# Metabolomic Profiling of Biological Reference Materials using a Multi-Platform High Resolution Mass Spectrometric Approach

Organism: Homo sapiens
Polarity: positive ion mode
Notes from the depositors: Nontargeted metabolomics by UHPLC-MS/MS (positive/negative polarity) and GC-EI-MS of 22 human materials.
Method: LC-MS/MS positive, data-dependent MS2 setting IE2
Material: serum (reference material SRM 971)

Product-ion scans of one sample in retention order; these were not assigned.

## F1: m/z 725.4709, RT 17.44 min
m/z = 184.0730 335.2175 391.2437 689.4946 725.4705
abundance = 128 167 107 1000 803

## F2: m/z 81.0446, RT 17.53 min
m/z = 54.0341 79.0542 81.0449
abundance = 1000 76 499

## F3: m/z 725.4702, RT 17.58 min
m/z = 184.0727 335.2202 391.2452 687.4783 689.4942 725.4714
abundance = 135 106 66 41 1000 933

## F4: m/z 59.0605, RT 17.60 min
m/z = 58.0969 59.0494 59.0605 59.0687
abundance = 34 184 1000 163

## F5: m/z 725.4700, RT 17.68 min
m/z = 321.2399 335.2180 377.2634 391.2466 687.4879 689.4946 725.4718
abundance = 55 144 45 112 45 983 1000

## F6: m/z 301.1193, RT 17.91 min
m/z = 54.0080 99.9206 154.0401 171.0050 185.8228 189.0155
abundance = 143 159 183 566 193 1000

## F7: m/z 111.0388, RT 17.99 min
m/z = 78.9989 88.0041 97.0094 106.0148 109.0275
abundance = 41 805 1000 164 65

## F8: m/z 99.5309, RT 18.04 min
m/z = 57.9350 57.9428 71.0492 72.9370 88.0041 97.0094
abundance = 358 47 45 44 485 1000

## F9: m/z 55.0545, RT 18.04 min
m/z = 53.0025 53.0389 55.0545
abundance = 175 324 1000

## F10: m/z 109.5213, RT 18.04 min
m/z = 77.9985 87.0039 96.0092
abundance = 45 1000 290

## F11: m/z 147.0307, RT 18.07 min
m/z = 64.9274 123.9642 124.0147 128.9506 142.0252 147.0308
abundance = 71 485 1000 105 159 48

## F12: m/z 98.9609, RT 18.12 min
m/z = 56.9424 57.9349 72.9371 87.0039 88.0042 90.9476 91.9480 96.0092 97.0094
abundance = 75 120 186 1000 186 131 50 323 268

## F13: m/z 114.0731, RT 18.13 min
m/z = 72.9370 90.9475 108.9581
abundance = 1000 348 50

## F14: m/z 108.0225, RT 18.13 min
m/z = 68.9428 80.0494 81.0446 85.0067 94.0119 106.0301
abundance = 48 49 119 1000 372 65

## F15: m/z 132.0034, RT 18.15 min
m/z = 72.9370 86.0962 88.0040 89.0018 90.9031 90.9475 97.0093 98.0070 99.0031 108.9136 108.9580 113.9635 122.0190
abundance = 1000 69 203 134 286 660 228 128 218 47 167 592 388

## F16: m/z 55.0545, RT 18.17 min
m/z = 53.0025 53.0389 55.0545
abundance = 194 359 1000

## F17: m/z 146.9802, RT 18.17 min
m/z = 64.9273 123.9642 124.0148 128.9505 142.0253
abundance = 40 222 1000 185 168

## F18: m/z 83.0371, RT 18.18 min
m/z = 55.0545 60.0215 63.0153 71.0291 72.0280 80.0343 81.0330
abundance = 517 132 110 1000 193 543 158

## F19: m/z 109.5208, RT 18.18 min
m/z = 77.9984 87.0039 96.0092
abundance = 41 1000 271

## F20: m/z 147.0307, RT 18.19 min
m/z = 55.9346 123.9642 124.0147 128.9505 142.0253 147.0308
abundance = 51 267 1000 207 175 62

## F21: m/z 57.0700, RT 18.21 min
m/z = 53.0025
abundance = 1000

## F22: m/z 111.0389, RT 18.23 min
m/z = 87.0039 88.0041 96.0091 97.0094 106.0146 109.0274
abundance = 265 940 68 1000 117 40

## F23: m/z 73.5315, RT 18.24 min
m/z = 55.0545 56.0578 59.5213 68.5264 71.0290
abundance = 1000 57 97 58 42

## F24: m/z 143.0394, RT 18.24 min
m/z = 55.9346 72.9370 73.9376 90.9476 97.0075 102.0127 113.9634 114.9658 118.9671 119.9676 120.0234 132.9758
abundance = 50 86 67 72 214 44 63 117 113 102 1000 99

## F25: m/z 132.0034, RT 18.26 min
m/z = 72.9371 86.0963 88.0041 89.0017 90.9031 90.9475 97.0094 98.0071 99.0031 108.9581 113.9635 122.0190
abundance = 1000 53 102 48 131 657 113 58 118 168 604 251

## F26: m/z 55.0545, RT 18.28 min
m/z = 51.0232 53.0025 53.0389 55.0545
abundance = 26 205 402 1000

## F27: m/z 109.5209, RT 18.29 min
m/z = 87.0039 96.0091
abundance = 1000 292

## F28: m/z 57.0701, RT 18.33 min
m/z = 53.0025
abundance = 1000

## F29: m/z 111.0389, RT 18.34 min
m/z = 87.0039 88.0040 96.0092 97.0094 106.0145 109.0276
abundance = 190 771 54 1000 93 53

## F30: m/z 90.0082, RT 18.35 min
m/z = 55.9347 56.9650 71.9292 72.0807 72.9370 87.0039 88.0040
abundance = 114 501 89 272 429 1000 108
